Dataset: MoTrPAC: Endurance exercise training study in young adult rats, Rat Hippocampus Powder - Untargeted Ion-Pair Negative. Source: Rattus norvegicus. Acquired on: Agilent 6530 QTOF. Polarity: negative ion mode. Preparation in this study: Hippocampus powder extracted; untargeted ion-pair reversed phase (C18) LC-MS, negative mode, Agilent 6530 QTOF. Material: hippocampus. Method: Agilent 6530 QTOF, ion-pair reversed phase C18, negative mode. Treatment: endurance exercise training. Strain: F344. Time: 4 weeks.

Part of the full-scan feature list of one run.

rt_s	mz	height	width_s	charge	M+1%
280	117.929	9.6e2	19	-	-
280	470.979	8.8e2	7	-	-
281	102.976	2.2e3	36	-	-
281	130.945	2.1e3	38	-	-
281	141.017	1.3e3	26	-	-
282	509.121	1.0e3	5	-	-
282	404.064	9.6e2	13	-	-
282	498.021	8.8e2	13	-	-
283	1041.039	1.0e3	62	-	-
286	982.994	1.1e3	37	-	-
289	118.925	1.7e3	30	-	-
289	652.179	1.3e3	11	-	-
290	940.001	1.5e3	37	-	-
292	645.089	1.7e3	17	-	-
292	601.040	9.5e2	10	-	-
293	569.104	3.5e3	11	1	21
293	975.208	3.0e3	10	1	51
293	585.074	1.0e3	12	-	-
293	620.137	9.8e2	14	-	-
294	634.155	1.1e3	17	-	-
295	997.188	1.6e3	10	1	38
295	660.055	1.3e3	13	-	-
295	627.019	1.2e3	18	1	47
297	603.041	1.2e3	13	-	-
298	132.924	1.2e3	13	-	-
299	217.004	1.5e3	13	-	-
303	576.940	9.4e2	22	-	-
304	134.895	1.4e3	47	-	-
310	216.854	9.0e2	18	-	-
311	957.967	1.0e3	10	-	-
311	543.021	1.0e3	12	-	-
313	544.979	1.8e3	11	1	24
313	913.092	1.4e3	9	-	-
313	467.036	1.3e3	15	-	-
313	557.986	1.1e3	9	-	-
313	933.159	9.0e2	10	-	-
313	560.994	9.0e2	9	-	-
315	891.114	2.0e3	10	1	52
317	549.037	8.9e2	10	-	-
320	529.926	1.4e3	28	-	-
322	429.949	9.4e2	27	-	-
323	333.059	2.6e3	6	-	-
323	779.120	1.1e3	5	-	-
325	1079.941	1.4e3	39	-	-
326	241.012	1.9e3	8	-	-
326	135.030	1.2e3	13	-	-
328	1051.946	9.8e2	29	-	-
330	433.040	1.3e3	7	-	-
331	449.974	1.1e3	8	-	-
332	435.958	3.9e3	7	-	-
332	595.936	2.2e3	7	-	-
333	569.065	1.3e3	6	-	-
333	843.110	9.9e2	4	-	-
334	465.065	2.5e3	7	1	32
335	347.026	1.9e3	7	-	-
335	471.052	1.4e3	7	-	-
335	89.025	1.2e3	7	-	-
335	777.036	8.9e2	5	-	-
335	500.974	8.8e2	5	-	-
336	628.884	1.5e3	9	1	48
336	828.933	1.3e3	6	1	41
337	596.943	2.5e3	18	-	-
337	417.948	1.7e3	10	1	36
337	630.897	1.7e3	6	1	22
337	365.038	1.2e3	12	-	-
337	826.893	1.2e3	7	-	-
337	238.995	1.1e3	7	-	-
337	401.953	1.0e3	13	-	-
338	808.941	1.0e3	7	-	-
338	403.968	9.1e2	10	-	-
338	563.020	9.0e2	6	-	-
339	632.909	1.6e3	9	-	-
340	597.949	1.1e3	21	-	-
341	422.927	2.0e3	12	-	-
341	189.004	1.8e3	11	-	-
341	723.976	1.6e3	9	-	-
341	895.984	1.6e3	7	-	-
341	351.058	1.2e3	9	-	-
342	647.136	1.7e3	12	-	-
342	462.033	9.8e2	9	-	-
343	738.203	2.4e3	6	1	28
343	115.004	1.9e3	7	-	-
343	57.035	9.9e2	11	-	-
344	129.020	3.4e3	8	-	-
344	112.989	1.6e3	9	-	-
344	815.040	1.4e3	7	1	35
344	1109.307	1.3e3	7	1	51
345	142.999	1.8e3	17	-	-
345	645.122	1.7e3	10	-	-
345	516.007	1.5e3	9	-	-
345	690.026	1.4e3	10	1	37
345	721.963	1.2e3	12	1	67
345	919.975	9.1e2	11	-	-
346	174.017	1.8e3	11	-	-
346	99.009	1.7e3	10	-	-
346	512.030	1.5e3	9	-	-
347	496.026	9.0e2	12	-	-
352	102.976	1.7e3	7	-	-
352	966.002	1.2e3	8	-	-
352	655.155	8.8e2	4	-	-
353	518.136	3.7e3	5	-	-
353	209.030	2.2e3	8	-	-
353	87.010	2.0e3	21	-	-
353	535.027	1.9e3	4	-	-
353	484.131	1.7e3	4	-	-
353	540.117	1.2e3	4	-	-
354	429.059	2.6e3	5	1	23
354	1135.334	1.8e3	7	1	47
354	59.014	1.1e3	5	-	-
355	147.030	3.7e3	8	-	-
355	1023.979	2.8e3	10	1	22
356	624.011	2.5e3	3	-	-
356	526.035	1.8e3	3	-	-
356	343.020	1.5e3	7	-	-
356	702.027	1.3e3	4	-	-
357	722.989	3.1e3	6	-	-
357	504.052	2.8e3	4	-	-
357	444.820	2.0e3	3	-	-
357	790.654	1.7e3	4	-	-
357	1017.966	1.4e3	10	-	-
357	602.030	1.2e3	3	-	-
357	759.726	1.2e3	5	-	-
358	541.789	3.6e3	4	-	-
358	888.630	2.7e3	5	-	-
358	684.831	2.7e3	4	-	-
358	443.812	2.0e3	4	-	-
358	782.805	1.7e3	6	-	-
358	414.859	1.5e3	5	-	-
358	610.812	1.1e3	4	-	-
358	778.022	9.4e2	7	-	-
358	722.777	9.1e2	8	-	-
359	512.835	2.1e3	5	-	-
359	388.066	1.9e3	6	-	-
359	706.812	1.2e3	4	-	-
359	196.951	8.9e2	5	-	-
360	618.161	3.8e3	4	-	-
360	314.905	3.2e3	7	-	-
360	716.137	2.7e3	4	-	-
360	510.860	2.6e3	7	-	-
360	608.838	1.7e3	4	-	-
360	590.096	1.6e3	5	-	-
360	216.929	1.3e3	11	-	-
360	688.073	1.1e3	4	-	-
361	624.801	3.9e3	10	-	-
361	428.847	1.9e3	11	-	-
361	836.097	1.5e3	8	-	-
361	934.071	1.0e3	4	-	-
362	611.144	1.4e3	18	-	-
363	728.794	1.8e3	8	-	-
363	800.005	1.6e3	10	-	-
363	956.680	1.2e3	12	-	-
364	762.731	1.3e3	6	-	-
364	848.753	1.2e3	8	-	-
365	842.737	4.0e3	8	-	-
365	136.892	3.9e3	15	-	-
365	646.783	2.4e3	9	-	-
365	434.864	1.8e3	7	-	-
365	135.895	1.6e3	16	-	-
365	864.720	1.5e3	8	-	-
365	962.695	1.3e3	7	-	-
366	750.776	2.1e3	6	-	-
367	124.992	2.1e3	5	-	-
367	553.142	9.5e2	8	-	-
368	766.742	1.1e3	8	-	-
369	652.800	1.4e3	9	-	-
369	153.868	1.1e3	12	-	-
372	574.936	1.6e3	7	-	-
372	456.013	1.1e3	15	-	-
372	906.814	1.1e3	7	-	-
372	378.980	9.2e2	14	-	-
373	476.958	2.7e3	10	-	-
373	856.945	2.4e3	7	-	-
373	694.894	2.3e3	7	-	-
373	850.929	1.7e3	14	-	-
373	596.917	1.4e3	9	-	-
373	970.890	1.3e3	5	-	-
373	688.878	1.3e3	4	-	-
373	716.877	1.0e3	13	-	-
373	808.837	9.5e2	8	-	-
374	736.988	2.3e3	13	1	26
374	1018.998	1.6e3	12	1	32
374	976.906	1.5e3	7	-	-
374	814.855	1.5e3	7	-	-
374	878.929	1.4e3	13	-	-
374	779.082	1.0e3	6	-	-
374	1132.940	9.2e2	12	-	-
375	921.021	2.2e3	11	-	-
376	259.023	3.3e3	12	-	-
376	1061.093	1.6e3	9	1	39
376	915.003	1.1e3	9	-	-
376	1181.051	9.9e2	8	-	-
377	541.035	2.1e3	12	-	-
377	356.999	1.2e3	13	-	-
378	899.041	1.1e3	12	-	-
378	660.992	1.0e3	13	-	-
379	1012.982	1.5e3	10	-	-
380	197.808	1.1e3	4	-	-
381	758.969	2.4e3	12	-	-
384	243.968	1.8e3	9	-	-
389	1051.946	3.2e3	9	-	-
390	328.937	1.1e3	13	-	-
392	406.317	1.5e3	8	-	-
393	419.049	1.8e3	9	-	-
393	425.065	9.5e2	9	-	-
394	549.062	1.9e3	9	-	-
394	1017.973	1.3e3	23	-	-
394	531.069	1.2e3	8	-	-
394	541.039	1.1e3	9	-	-
394	525.073	1.0e3	9	-	-
395	89.025	3.3e3	8	-	-
395	489.042	1.6e3	11	-	-
395	531.061	9.9e2	8	-	-
396	579.072	1.9e3	8	-	-
396	371.035	9.6e2	8	-	-
396	191.019	9.6e2	8	-	-
396	660.989	9.4e2	8	-	-
397	201.038	1.5e3	9	-	-
397	289.033	1.3e3	9	-	-
397	358.948	9.1e2	7	-	-
398	116.929	1.2e3	7	-	-
398	229.012	1.1e3	5	-	-
398	346.296	1.0e3	6	-	-
401	259.023	3.6e3	9	-	-
401	453.019	3.0e3	7	-	-
401	647.015	2.2e3	10	-	-
401	1037.933	1.5e3	21	-	-
401	1035.000	1.0e3	11	-	-
401	723.007	1.0e3	6	-	-
401	253.050	8.9e2	5	-	-
402	1013.023	1.8e3	10	-	-
402	491.057	1.5e3	5	-	-
402	841.010	1.3e3	8	-	-
402	713.050	1.3e3	6	-	-
402	664.997	1.1e3	10	-	-
402	964.918	1.1e3	8	-	-
402	1126.964	8.8e2	7	-	-
403	1112.987	3.4e3	7	1	35
403	746.977	3.0e3	8	-	-
403	1185.036	2.3e3	6	1	33
403	948.948	2.1e3	8	-	-
403	754.953	1.9e3	7	-	-
403	1007.008	1.7e3	6	-	-
403	440.993	1.6e3	9	-	-
403	437.056	1.5e3	4	-	-
403	1108.978	1.5e3	7	-	-
403	1110.995	1.4e3	8	-	-
403	742.967	1.3e3	6	-	-
403	666.060	1.3e3	6	-	-
403	401.025	1.2e3	9	-	-
403	985.023	1.2e3	7	-	-
403	1104.982	1.1e3	7	-	-
403	1052.944	1.0e3	20	-	-
404	724.996	4.0e3	8	1	22
404	462.978	3.8e3	8	1	15
404	819.028	3.7e3	7	1	23
404	78.960	3.2e3	8	-	-
404	1075.037	3.1e3	5	-	-
404	1179.018	2.3e3	6	1	30
404	1188.982	2.1e3	5	-	-
404	822.973	2.0e3	7	-	-
404	1069.022	2.0e3	5	-	-
404	1001.001	1.9e3	7	-	-
404	570.955	1.8e3	7	-	-
404	650.958	1.8e3	8	-	-
404	1130.956	1.5e3	6	-	-
404	994.988	1.4e3	5	-	-
404	461.049	1.2e3	9	-	-
404	570.283	1.2e3	8	-	-
404	744.986	1.0e3	12	-	-
405	1016.968	3.5e3	7	-	-
405	472.064	3.4e3	8	-	-
405	552.984	3.1e3	7	-	-
405	940.975	2.7e3	7	-	-
405	1038.950	2.5e3	8	1	24
405	850.973	2.5e3	8	-	-
405	1194.997	2.4e3	7	-	-
405	844.955	2.2e3	8	-	-
405	946.989	2.1e3	8	-	-
405	917.004	1.9e3	8	-	-
405	1134.967	1.9e3	8	-	-
405	300.052	1.5e3	6	-	-
405	936.961	1.4e3	5	-	-
405	768.965	1.3e3	8	-	-
405	1056.919	1.2e3	7	-	-
405	1132.964	1.0e3	7	-	-
405	685.053	9.7e2	6	-	-
405	966.001	9.7e2	14	-	-
405	813.011	9.0e2	8	-	-
405	764.949	9.0e2	7	-	-
405	560.954	8.9e2	6	-	-
406	752.993	3.4e3	7	-	-
406	656.974	2.9e3	9	-	-
406	1119.001	2.0e3	7	-	-
406	1044.968	1.9e3	6	-	-
406	386.986	1.9e3	7	-	-
406	574.966	1.7e3	8	-	-
406	1136.931	1.5e3	8	1	41
406	866.939	1.4e3	8	-	-
406	1142.944	1.2e3	8	-	-
406	672.943	1.1e3	7	-	-
407	477.016	1.6e3	8	-	-
407	872.953	1.3e3	8	-	-
407	970.929	1.2e3	6	-	-
407	678.959	1.1e3	12	-	-
407	1140.980	1.1e3	6	-	-
408	389.098	2.7e3	5	-	-
408	485.014	1.3e3	7	-	-
408	776.934	9.5e2	10	-	-
409	860.067	3.2e3	4	-	-
409	770.061	2.4e3	4	1	57
409	1032.081	2.2e3	5	-	-
409	1076.044	2.1e3	6	-	-
409	271.932	1.4e3	7	-	-
409	620.030	1.3e3	5	-	-
410	522.054	4.0e3	4	-	-
410	1017.119	3.9e3	4	-	-
410	516.039	3.5e3	5	-	-
410	1170.160	3.3e3	8	1	37
410	841.093	3.2e3	7	-	-
410	863.075	2.3e3	5	-	-
410	895.171	2.0e3	5	-	-
410	1100.129	1.7e3	5	-	-
410	843.089	1.5e3	10	-	-
410	1168.157	1.4e3	10	-	-
410	1020.124	1.3e3	11	-	-
410	997.138	1.1e3	4	-	-
411	905.133	3.8e3	6	1	49
411	998.145	3.6e3	11	1	67
411	1130.204	3.0e3	5	1	57
411	1190.250	2.4e3	8	1	55
411	986.189	2.0e3	12	1	66
411	1181.773	1.8e3	5	1	118
411	1103.247	1.8e3	4	1	79
411	580.122	1.7e3	5	-	-
411	1078.149	1.7e3	4	-	-
411	325.991	1.5e3	13	-	-
411	1084.170	1.5e3	13	1	77
411	785.170	1.3e3	6	-	-
411	1114.738	1.3e3	5	-	-
411	739.039	1.3e3	6	-	-
411	1096.123	1.1e3	13	-	-
412	755.102	2.7e3	15	-	-
412	254.078	2.0e3	7	-	-
412	1178.764	1.6e3	7	-	-
412	1133.762	1.6e3	6	2	125
412	160.008	1.6e3	5	-	-
412	288.067	1.5e3	10	-	-
412	740.040	1.4e3	4	-	-
412	1183.272	1.3e3	6	2	84
412	1041.204	1.3e3	10	-	-
412	691.061	1.2e3	14	-	-
412	1190.754	1.1e3	8	2	117
412	1066.731	1.1e3	5	2	109
412	1095.764	1.0e3	6	2	97
413	1170.780	3.3e3	6	2	108
413	734.121	3.3e3	12	1	65
413	1073.785	3.1e3	7	2	92
413	1122.772	2.8e3	7	2	91
413	1084.774	2.2e3	9	2	95
413	666.075	1.9e3	8	-	-
413	1092.254	1.8e3	7	2	75
413	128.036	1.8e3	12	-	-
413	741.039	1.7e3	8	-	-
413	1056.175	1.5e3	10	-	-
414	166.018	3.4e3	7	-	-
414	1115.236	2.6e3	8	-	-
414	920.244	2.3e3	6	-	-
414	1174.178	2.2e3	10	-	-
414	329.062	2.2e3	15	-	-
414	667.080	1.4e3	10	-	-
414	1179.265	1.1e3	8	-	-
415	943.228	3.1e3	9	1	69
415	1040.200	2.5e3	9	-	-
415	1140.769	2.5e3	5	2	100
415	143.046	2.4e3	12	-	-
415	1037.199	2.3e3	9	-	-
415	1130.283	1.4e3	5	-	-
415	228.099	1.4e3	12	-	-
415	1066.224	1.2e3	8	-	-
415	667.127	1.1e3	12	-	-
415	943.120	1.1e3	8	-	-
415	1142.250	1.0e3	7	-	-
415	613.069	9.9e2	5	-	-
415	805.138	9.9e2	9	-	-
415	806.053	9.5e2	7	-	-
415	1122.221	9.0e2	6	-	-
416	191.020	3.0e3	9	-	-
416	749.087	2.8e3	14	-	-
416	1070.181	2.3e3	8	-	-
416	1054.216	2.1e3	6	1	64
416	957.096	2.0e3	9	-	-
416	621.148	1.9e3	7	-	-
416	1063.186	1.8e3	11	1	67
416	473.989	1.7e3	8	-	-
416	935.112	1.3e3	10	-	-
416	330.058	1.2e3	12	-	-
416	1154.177	9.3e2	8	-	-
417	426.035	3.5e3	18	1	25
417	730.112	2.3e3	15	-	-
417	1188.191	2.0e3	7	1	65
